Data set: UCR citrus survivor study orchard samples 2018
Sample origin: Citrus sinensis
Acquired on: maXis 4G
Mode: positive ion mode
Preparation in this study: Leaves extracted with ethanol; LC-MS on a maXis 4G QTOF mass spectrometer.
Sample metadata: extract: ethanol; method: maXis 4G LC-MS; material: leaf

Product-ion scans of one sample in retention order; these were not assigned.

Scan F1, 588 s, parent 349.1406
top, 50-100%:
349.144; 347.259
mid, 4-15%:
347.216; 346.242; 340.014; 333.280; 297.222; 213.049; 181.045; 180.025; 177.054; 160.977; 122.024; 113.033

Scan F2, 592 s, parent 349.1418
top, 50-100%:
349.145
high, 15-50%:
347.258
mid, 4-15%:
331.191; 327.685; 326.197; 309.662; 292.134; 289.158; 246.054; 245.080; 229.098; 220.932; 164.149
low, 0-4%:
176.048

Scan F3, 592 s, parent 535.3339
top, 50-100%:
252.176
high, 15-50%:
253.178; 196.114
mid, 4-15%:
470.339; 324.104; 281.082; 259.099; 256.266; 208.112; 182.094
low, 0-4%:
533.348; 447.276; 363.185; 197.025

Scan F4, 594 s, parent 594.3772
top, 50-100%:
594.376
high, 15-50%:
533.250
mid, 4-15%:
591.368; 591.256; 534.275; 505.228; 473.233; 461.230; 460.231; 447.215; 445.199; 416.248; 313.206; 237.106

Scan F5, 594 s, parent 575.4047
top, 50-100%:
349.143; 345.239; 243.171; 86.097
high, 15-50%:
463.319; 462.826; 462.332; 374.250; 347.280; 227.170; 211.142; 199.180; 137.058; 125.060

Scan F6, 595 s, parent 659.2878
top, 50-100%:
659.290
mid, 4-15%:
657.471; 390.067; 313.199; 273.065
low, 0-4%:
657.377; 611.253; 603.204; 533.349; 502.230; 479.363; 401.180; 213.126; 137.009

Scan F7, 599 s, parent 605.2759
top, 50-100%:
605.275
high, 15-50%:
533.255; 487.248
mid, 4-15%:
603.395; 534.260; 532.242; 531.236; 473.229; 459.213; 445.236; 429.212; 350.150; 349.142; 345.249

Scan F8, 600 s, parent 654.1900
top, 50-100%:
654.192; 596.168; 594.168
high, 15-50%:
597.169; 595.173; 496.154; 494.152
mid, 4-15%:
521.139; 520.131; 508.112; 506.114; 495.155; 493.109; 492.100

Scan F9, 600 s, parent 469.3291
top, 50-100%:
469.332; 187.037
mid, 4-15%:
467.344; 467.298; 467.263; 467.232; 449.274; 426.136; 243.105; 229.085; 205.046; 133.101; 111.121; 95.045

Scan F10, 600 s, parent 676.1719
top, 50-100%:
676.174; 600.161
high, 15-50%:
646.149; 644.147; 602.154; 601.161; 349.138
mid, 4-15%:
673.457; 645.155; 603.169; 496.159; 419.311; 411.276; 350.147

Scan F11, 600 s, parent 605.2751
top, 50-100%:
605.276; 533.254; 349.141; 345.244
high, 15-50%:
603.410; 603.291; 569.433; 534.260; 487.251; 474.236; 346.249; 229.083; 191.105; 81.031

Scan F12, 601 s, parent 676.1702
top, 50-100%:
676.170; 600.158
high, 15-50%:
644.145; 602.153; 601.163
mid, 4-15%:
673.404; 646.148; 645.166; 645.098; 603.170; 603.148; 597.183; 594.160; 349.141

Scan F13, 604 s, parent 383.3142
top, 50-100%:
383.315
mid, 4-15%:
313.144
low, 0-4%:
381.300; 381.236; 381.193; 379.068; 371.118; 314.144; 270.101; 258.084; 257.079; 255.112; 248.997; 215.081

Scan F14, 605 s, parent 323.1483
top, 50-100%:
323.147; 281.075
high, 15-50%:
299.092; 285.108; 281.697; 271.098; 265.123; 241.051; 239.072; 227.073; 213.056; 211.075; 197.060; 183.080

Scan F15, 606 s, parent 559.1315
top, 50-100%:
559.132
high, 15-50%:
557.294
mid, 4-15%:
557.365; 556.278; 378.295; 357.075; 355.075; 331.102; 287.006; 281.080; 265.127; 259.112; 224.066; 173.096

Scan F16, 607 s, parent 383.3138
top, 50-100%:
383.314
high, 15-50%:
381.298; 313.144
mid, 4-15%:
381.193; 341.181; 340.186; 314.141; 271.137; 271.095; 257.083; 215.032; 183.059; 145.107; 123.044

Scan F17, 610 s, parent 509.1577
top, 50-100%:
281.081
high, 15-50%:
493.393; 299.091; 282.086; 265.083; 252.068; 251.067; 231.158
mid, 4-15%:
507.340; 283.119; 269.082; 267.124; 229.091; 161.140

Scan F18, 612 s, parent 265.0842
top, 50-100%:
265.088
high, 15-50%:
236.037; 177.044; 131.047
mid, 4-15%:
263.113; 243.906; 220.904; 203.070; 198.127; 197.960; 184.882; 158.998; 128.961; 123.128

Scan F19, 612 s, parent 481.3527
top, 50-100%:
481.353
high, 15-50%:
251.071
mid, 4-15%:
479.336; 479.259; 252.074; 229.050; 221.035; 81.067
low, 0-4%:
479.212; 327.962; 312.793; 293.098; 166.064; 123.118

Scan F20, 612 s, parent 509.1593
top, 50-100%:
281.082; 265.085
high, 15-50%:
282.085; 269.076; 266.088; 252.073; 251.072
mid, 4-15%:
507.260; 506.353; 465.346; 299.091; 283.091; 229.079; 123.047

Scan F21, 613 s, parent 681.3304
top, 50-100%:
635.289; 576.274; 575.260
high, 15-50%:
681.339; 679.504; 679.456; 679.175; 636.299; 577.261; 474.246; 454.669; 431.221; 431.184; 217.095

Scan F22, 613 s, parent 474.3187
top, 50-100%:
474.317
mid, 4-15%:
472.312; 346.130; 243.103; 229.058; 221.115; 190.933; 171.079; 159.116; 149.022; 144.078; 131.072; 123.083; 109.065

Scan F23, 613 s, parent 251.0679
top, 50-100%:
251.066
high, 15-50%:
249.235; 113.057
mid, 4-15%:
240.880; 210.966; 197.065; 195.067; 190.002; 186.920; 184.112; 160.981; 148.020; 81.068; 80.951

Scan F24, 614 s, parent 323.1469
top, 50-100%:
323.146
high, 15-50%:
312.123; 281.078; 254.092; 239.070; 229.052; 155.084; 142.077; 111.003
mid, 4-15%:
309.670; 285.111; 281.117; 241.050; 155.014

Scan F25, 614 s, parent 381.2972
top, 50-100%:
381.300
high, 15-50%:
313.145
mid, 4-15%:
378.787; 338.349; 314.147; 257.079; 215.067
low, 0-4%:
341.241; 271.100; 255.117; 195.110; 179.100; 159.171; 113.001

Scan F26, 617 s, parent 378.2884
top, 50-100%:
378.289
high, 15-50%:
341.233
mid, 4-15%:
360.248; 359.250; 341.300; 323.223; 313.138; 313.090; 267.269; 257.090; 223.048; 131.003; 112.027; 85.103

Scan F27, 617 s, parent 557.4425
top, 50-100%:
378.789; 378.289
high, 15-50%:
557.439; 323.223; 149.013
mid, 4-15%:
555.303; 415.277; 398.806; 379.305; 379.287; 341.236; 245.158; 112.026; 110.103

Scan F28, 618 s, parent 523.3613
top, 50-100%:
523.361
mid, 4-15%:
521.347; 520.294; 365.171; 281.073; 267.122; 265.084; 211.091
low, 0-4%:
520.373; 481.332; 351.093; 341.291; 209.119; 123.041

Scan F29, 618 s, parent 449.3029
top, 50-100%:
381.298; 183.043; 155.013
high, 15-50%:
447.347; 447.235; 293.170; 264.069; 184.958; 173.100; 161.098; 121.062; 83.087
mid, 4-15%:
390.761; 204.037

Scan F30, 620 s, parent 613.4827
top, 50-100%:
613.487
high, 15-50%:
595.465; 335.258
mid, 4-15%:
337.273; 336.261; 333.243; 295.170; 262.228; 261.219; 259.209; 187.150; 134.104; 132.997; 109.100

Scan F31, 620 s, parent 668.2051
top, 50-100%:
596.171; 595.173; 594.172
high, 15-50%:
668.210; 597.167; 506.116; 496.148; 495.150; 494.152; 492.099
mid, 4-15%:
522.136; 521.137; 507.119; 497.155

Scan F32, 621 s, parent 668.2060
top, 50-100%:
594.170; 494.151
high, 15-50%:
668.205; 596.169; 595.173; 496.154; 495.160
mid, 4-15%:
597.173; 523.136; 522.141; 521.146; 520.136; 506.113; 493.104

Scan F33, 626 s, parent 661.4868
top, 50-100%:
661.483
mid, 4-15%:
659.447; 523.492; 339.143; 205.123; 181.087
low, 0-4%:
658.378; 539.521; 423.317; 417.309; 403.191; 301.180; 197.080; 155.110

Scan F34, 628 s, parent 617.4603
top, 50-100%:
617.460
mid, 4-15%:
615.333; 533.311; 519.299; 511.272; 337.277; 211.096
low, 0-4%:
585.402; 257.189; 239.132; 185.136; 145.098; 142.081; 111.117

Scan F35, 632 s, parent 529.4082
top, 50-100%:
529.409
mid, 4-15%:
527.365; 526.369; 526.275; 491.445; 401.230; 371.128; 362.098; 273.195; 223.031; 164.071; 158.965; 115.114; 93.071

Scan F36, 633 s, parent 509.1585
top, 50-100%:
281.080
high, 15-50%:
282.086; 251.072
mid, 4-15%:
489.795; 448.370; 424.354; 419.286; 288.009; 266.065; 265.085; 259.106; 252.074; 243.105; 138.070

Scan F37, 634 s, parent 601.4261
top, 50-100%:
601.430; 221.153
high, 15-50%:
599.514; 583.419; 440.295; 358.312; 349.143; 346.246; 243.172; 222.152; 189.110; 170.110; 145.103; 123.082

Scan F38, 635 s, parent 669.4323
top, 50-100%:
669.441
high, 15-50%:
667.444; 667.324; 649.279; 391.207; 349.140; 345.237; 335.192; 243.215; 243.170
mid, 4-15%:
594.171; 358.312; 157.086; 125.028

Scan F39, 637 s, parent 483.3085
top, 50-100%:
483.312
mid, 4-15%:
481.361; 481.271; 480.268; 455.143; 343.151; 342.243; 263.272; 244.110; 243.100; 189.153; 123.045; 111.089; 85.871

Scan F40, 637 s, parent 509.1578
top, 50-100%:
281.081
high, 15-50%:
507.401; 507.289; 491.376; 299.086; 265.082; 251.066; 249.073; 137.057
mid, 4-15%:
311.167; 282.081; 253.105; 211.116; 211.096

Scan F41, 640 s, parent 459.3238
top, 50-100%:
459.323
mid, 4-15%:
457.783; 457.364; 456.364; 445.367; 441.367; 427.354; 411.804; 409.342; 399.364; 229.085; 177.166; 107.085; 83.974

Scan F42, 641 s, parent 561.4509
top, 50-100%:
561.456
high, 15-50%:
559.524; 559.401; 544.434; 543.438; 371.330; 310.308; 310.248; 309.245; 307.222; 234.203; 233.192; 189.000; 145.097

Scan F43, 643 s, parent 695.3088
top, 50-100%:
695.311; 635.292; 608.304
high, 15-50%:
636.285; 609.303; 606.249; 574.504; 573.492; 551.267; 545.177; 441.378; 439.262; 183.040; 131.083

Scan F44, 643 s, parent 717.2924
top, 50-100%:
717.285
high, 15-50%:
657.271; 618.240; 599.507; 595.460; 593.514; 557.329; 556.489; 539.394; 351.068; 337.264; 331.281; 129.078; 95.087

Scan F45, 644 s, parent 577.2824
top, 50-100%:
577.284; 349.139
high, 15-50%:
575.306; 561.292; 550.290; 549.286; 433.200; 420.232; 346.249
mid, 4-15%:
562.283; 462.242; 460.247; 350.147; 321.146

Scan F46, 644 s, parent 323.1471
top, 50-100%:
323.147
high, 15-50%:
321.258; 285.117; 281.073; 265.101; 259.101; 256.075; 255.063; 239.070; 191.065; 155.082
mid, 4-15%:
271.109; 198.105; 179.087

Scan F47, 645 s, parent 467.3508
top, 50-100%:
467.353
high, 15-50%:
465.332
mid, 4-15%:
465.362; 465.245; 445.950; 425.309; 379.235; 259.099; 255.208; 229.088; 199.151; 164.152; 119.088; 111.114

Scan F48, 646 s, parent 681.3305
top, 50-100%:
636.292; 635.291; 575.274; 537.513; 536.505
high, 15-50%:
637.297; 603.264; 576.271; 574.250; 517.226; 487.210; 445.201
mid, 4-15%:
519.237; 503.253

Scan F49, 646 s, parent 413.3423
top, 50-100%:
413.338
high, 15-50%:
411.336; 411.207; 395.336; 393.315; 353.296; 333.073; 327.117; 232.123; 191.180; 163.111; 123.118; 123.039; 119.083

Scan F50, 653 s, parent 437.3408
top, 50-100%:
437.340
mid, 4-15%:
435.306; 349.210; 314.200; 231.173; 217.158; 193.028; 191.143; 173.098; 149.098; 145.103; 135.922; 107.085; 95.073

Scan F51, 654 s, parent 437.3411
top, 50-100%:
437.339
high, 15-50%:
435.325; 435.205; 321.169; 251.208; 217.157; 201.132; 199.148; 193.127; 157.104; 125.123; 123.077; 95.084
mid, 4-15%:
170.108

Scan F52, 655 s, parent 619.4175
top, 50-100%:
619.418
high, 15-50%:
617.343; 307.153
mid, 4-15%:
617.499; 617.446; 555.226; 476.257; 392.282; 363.172; 313.273; 279.117; 187.088; 124.081; 117.034

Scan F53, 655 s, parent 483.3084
top, 50-100%:
483.313
high, 15-50%:
481.367; 481.233
mid, 4-15%:
481.304; 480.362; 467.397; 343.151; 259.092; 251.124; 251.074; 203.181; 164.116; 151.079; 109.099

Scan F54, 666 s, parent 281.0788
top, 50-100%:
281.079
high, 15-50%:
263.042; 209.077; 178.131; 151.143; 151.081; 115.075
mid, 4-15%:
272.914; 263.200; 261.184; 153.006; 125.993; 111.118; 83.049

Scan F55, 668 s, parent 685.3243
top, 50-100%:
685.326; 639.288
high, 15-50%:
642.340; 641.342; 640.283; 612.291; 552.274; 551.266; 525.291; 524.286; 523.236; 508.286; 493.258; 423.212

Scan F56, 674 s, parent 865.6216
top, 50-100%:
865.620
mid, 4-15%:
643.284; 561.284
low, 0-4%:
863.975; 862.554; 861.676; 644.294; 622.327; 621.308; 460.213; 267.120; 229.092; 223.091; 121.100

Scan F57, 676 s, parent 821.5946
top, 50-100%:
821.594
mid, 4-15%:
485.358
low, 0-4%:
819.606; 818.589; 817.636; 817.535; 650.996; 486.370; 484.339; 483.317; 481.364; 329.164; 313.268; 158.960

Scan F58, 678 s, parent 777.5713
top, 50-100%:
777.572
mid, 4-15%:
617.510; 599.512; 337.276
low, 0-4%:
774.601; 761.549; 650.598; 618.520; 445.376; 443.391; 437.188; 339.290; 335.261; 261.224

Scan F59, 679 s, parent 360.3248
top, 50-100%:
358.364; 263.191; 259.167; 184.897; 183.078; 121.063
high, 15-50%:
329.199; 315.084; 247.134; 220.003; 195.078; 186.062; 139.069; 137.062

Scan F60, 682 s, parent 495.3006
top, 50-100%:
495.298
high, 15-50%:
493.364
mid, 4-15%:
451.375; 441.411; 440.160; 352.184; 294.140; 265.079; 252.071; 251.068; 249.107; 238.112; 219.219; 81.071

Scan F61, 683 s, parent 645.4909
top, 50-100%:
645.492
high, 15-50%:
643.291
low, 0-4%:
643.482; 519.403; 335.178

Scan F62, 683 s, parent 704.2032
top, 50-100%:
704.204
mid, 4-15%:
574.486
low, 0-4%:
702.696; 701.498; 701.218; 600.160; 576.520; 575.499; 545.136; 540.491; 445.365; 247.169; 173.130; 162.137

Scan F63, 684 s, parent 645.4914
top, 50-100%:
645.490
high, 15-50%:
643.291
mid, 4-15%:
391.205; 335.184
low, 0-4%:
643.899; 520.406; 519.405; 403.190; 392.208; 349.145; 336.182; 313.280; 193.004; 137.059

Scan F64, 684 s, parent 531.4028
top, 50-100%:
531.403
low, 0-4%:
529.413; 529.372; 529.269; 528.806; 404.498; 364.086; 300.032; 285.140; 256.209; 190.977; 124.090; 123.040; 121.102

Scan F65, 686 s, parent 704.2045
top, 50-100%:
704.204
low, 0-4%:
647.451; 600.148; 575.502; 574.494

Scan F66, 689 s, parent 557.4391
top, 50-100%:
557.440
low, 0-4%:
555.412; 555.311; 555.269; 554.307; 502.441; 473.415; 469.215; 292.311; 283.244; 260.840; 167.036; 166.088; 79.056

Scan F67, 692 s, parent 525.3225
top, 50-100%:
525.324
mid, 4-15%:
523.380; 523.299; 522.595; 485.360
low, 0-4%:
483.392; 464.384; 369.235; 364.732; 281.077; 265.089; 233.105; 213.108; 127.073

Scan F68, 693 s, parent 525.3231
top, 50-100%:
525.322
low, 0-4%:
523.220; 522.595; 522.372; 485.354; 481.365; 463.374; 433.344; 383.197; 277.141; 270.313; 265.082; 245.076; 123.119

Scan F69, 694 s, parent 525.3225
top, 50-100%:
525.324
low, 0-4%:
523.607; 523.396; 523.280; 522.602; 485.373; 481.371; 385.174; 301.060; 295.239; 283.079; 265.085; 149.097; 109.100

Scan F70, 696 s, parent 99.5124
top, 50-100%:
97.006; 88.007; 79.000
high, 15-50%:
98.010; 84.942

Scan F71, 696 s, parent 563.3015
top, 50-100%:
563.303
high, 15-50%:
447.215
mid, 4-15%:
561.450; 561.418; 561.341; 560.519; 536.268; 448.220; 435.261; 420.225; 309.247; 283.223; 175.149; 107.086

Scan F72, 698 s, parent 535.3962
top, 50-100%:
535.399
high, 15-50%:
279.155
mid, 4-15%:
533.396; 533.277; 518.461; 365.104; 313.275; 309.165; 283.148; 281.086; 223.133; 197.080; 184.899; 121.108

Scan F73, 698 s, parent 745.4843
top, 50-100%:
745.487
high, 15-50%:
568.531; 550.522; 493.275
mid, 4-15%:
569.537; 551.523; 324.327; 306.314; 244.230; 206.068; 148.996
low, 0-4%:
743.466; 552.527; 494.279

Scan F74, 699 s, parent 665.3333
top, 50-100%:
665.334; 559.274
high, 15-50%:
619.287; 587.267; 549.288; 473.233
mid, 4-15%:
663.473; 620.297; 577.277; 560.277; 531.241; 503.243; 459.222; 345.243

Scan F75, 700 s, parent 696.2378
top, 50-100%:
622.199
high, 15-50%:
696.236; 625.199; 624.201; 623.204; 574.489; 573.488; 520.134; 506.113; 496.152; 495.155; 494.150; 492.100; 363.217

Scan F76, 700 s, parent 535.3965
top, 50-100%:
535.397
high, 15-50%:
282.275
mid, 4-15%:
532.443; 283.293; 282.078; 281.088; 280.164; 279.193; 279.159; 275.084; 255.126; 224.136; 223.129; 121.064

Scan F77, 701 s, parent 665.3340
top, 50-100%:
665.334
high, 15-50%:
619.293; 559.266
mid, 4-15%:
620.290; 588.255; 587.274; 560.283; 549.288; 503.247; 487.252; 486.246; 458.241; 444.229; 345.236

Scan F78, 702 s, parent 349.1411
top, 50-100%:
349.145
mid, 4-15%:
347.254; 347.204; 347.010; 331.217; 326.090; 292.188; 246.089; 233.119; 213.061; 209.073; 183.954; 158.011; 122.058

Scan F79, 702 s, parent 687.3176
top, 50-100%:
687.316
high, 15-50%:
685.494; 643.287; 642.284; 627.426; 546.521; 542.245; 527.203; 509.184; 483.221; 409.224; 355.149; 236.105; 137.058

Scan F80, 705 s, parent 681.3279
top, 50-100%:
681.326; 593.274; 503.242
high, 15-50%:
635.291; 594.278; 553.503; 552.501; 550.289; 549.282; 504.241; 421.237
mid, 4-15%:
565.285; 521.293; 422.241

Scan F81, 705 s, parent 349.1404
top, 50-100%:
349.143
high, 15-50%:
337.194; 225.913
mid, 4-15%:
347.405; 347.104; 320.022; 309.918; 291.186; 245.076; 237.141; 189.015; 147.115; 143.085; 124.043

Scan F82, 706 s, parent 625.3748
top, 50-100%:
625.373
mid, 4-15%:
623.363; 623.325
low, 0-4%:
623.017; 622.312; 597.383; 497.422; 451.243; 335.266; 285.007; 251.131; 219.175; 137.059; 110.035

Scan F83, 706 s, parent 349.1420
top, 50-100%:
349.141
mid, 4-15%:
347.242; 347.152; 347.125; 306.143; 293.143; 271.128; 225.000; 195.094; 195.064; 190.088; 179.172; 169.085; 157.097

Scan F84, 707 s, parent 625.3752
top, 50-100%:
625.375
mid, 4-15%:
622.309
low, 0-4%:
623.455; 623.345; 622.021; 562.294; 497.430; 429.371; 417.171; 369.187; 335.267; 323.150; 313.317; 81.070

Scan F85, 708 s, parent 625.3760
top, 50-100%:
625.374
mid, 4-15%:
622.322; 429.368
low, 0-4%:
623.365; 622.031; 562.312; 434.250; 402.296; 371.214; 267.276; 212.917; 183.118; 133.103; 123.042

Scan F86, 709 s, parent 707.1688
top, 50-100%:
707.171
mid, 4-15%:
705.489; 704.530; 530.515; 431.089; 373.097; 356.268; 356.077; 337.269; 313.145; 285.017; 212.111; 121.061; 95.086

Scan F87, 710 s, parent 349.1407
top, 50-100%:
349.144
mid, 4-15%:
347.174; 329.138; 293.205; 291.130; 275.201; 270.027; 261.184; 261.137; 201.107; 163.909; 148.123; 126.047; 123.081

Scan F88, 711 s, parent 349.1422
top, 50-100%:
349.146
high, 15-50%:
347.173; 233.114; 223.097
mid, 4-15%:
310.060; 303.226; 281.188; 253.101; 219.029; 184.889; 157.016; 152.958; 123.040; 113.060

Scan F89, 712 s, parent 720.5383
top, 50-100%:
720.544; 597.488
high, 15-50%:
599.503; 598.488; 148.998; 93.068
mid, 4-15%:
718.553; 717.543; 573.497; 337.281; 263.234; 183.041; 153.129; 107.081

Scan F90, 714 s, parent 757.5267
top, 50-100%:
757.530
high, 15-50%:
740.514; 739.509; 598.533; 595.470; 479.297; 461.287; 335.259; 313.274; 121.104; 95.087
mid, 4-15%:
582.556; 582.522; 135.116

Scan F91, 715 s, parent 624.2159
top, 50-100%:
624.219; 621.309; 494.151
high, 15-50%:
622.304; 622.033; 596.232; 561.285; 482.129; 481.143; 480.132; 468.117; 467.123; 466.116; 447.214
